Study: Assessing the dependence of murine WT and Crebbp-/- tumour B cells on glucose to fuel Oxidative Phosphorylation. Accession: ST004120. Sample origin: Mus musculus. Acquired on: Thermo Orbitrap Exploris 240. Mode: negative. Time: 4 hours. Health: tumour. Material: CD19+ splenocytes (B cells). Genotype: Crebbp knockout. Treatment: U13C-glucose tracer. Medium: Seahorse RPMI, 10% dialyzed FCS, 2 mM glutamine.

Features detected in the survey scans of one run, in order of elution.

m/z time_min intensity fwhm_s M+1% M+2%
254.220 1.36 7.6e4 8 - -
687.578 1.38 7.3e5 12 62 -
659.547 1.38 5.0e5 11 46 -
312.299 1.38 3.9e5 16 - -
715.610 1.38 3.9e5 13 67 -
389.291 1.38 3.8e5 13 - -
256.227 1.38 3.5e5 14 - -
768.547 1.38 3.1e5 16 - -
712.578 1.38 2.6e5 16 - -
390.286 1.38 2.4e5 13 - -
401.327 1.38 2.3e5 12 - -
524.300 1.38 1.9e5 9 - -
373.260 1.38 1.7e5 17 - -
91.175 1.38 1.7e5 19 - -
418.317 1.38 1.6e5 16 - -
241.057 1.38 1.3e5 5 - -
447.064 1.38 1.2e5 12 - -
224.028 1.38 1.1e5 9 - -
383.297 1.38 1.0e5 17 - -
685.543 1.39 7.0e5 12 48 13
403.306 1.39 4.3e5 15 - -
807.595 1.39 4.1e5 19 25 -
171.139 1.39 3.6e5 12 - -
375.275 1.39 2.1e5 14 - -
240.059 1.39 1.9e5 8 - -
211.134 1.39 1.5e5 11 - -
806.555 1.39 1.5e5 11 - -
754.564 1.39 1.4e5 6 - -
841.543 1.39 1.4e5 16 - -
832.571 1.39 1.0e5 11 - -
718.531 1.39 9.8e4 6 - -
91.063 1.39 7.0e4 9 - -
183.139 1.39 6.1e4 12 - -
223.028 1.41 5.6e5 20 - -
401.291 1.41 3.2e5 11 - -
797.565 1.41 3.0e5 19 - -
233.155 1.41 2.7e5 12 - -
115.040 1.41 2.4e5 10 - -
269.212 1.41 2.4e5 14 - -
283.245 1.41 2.3e5 14 - -
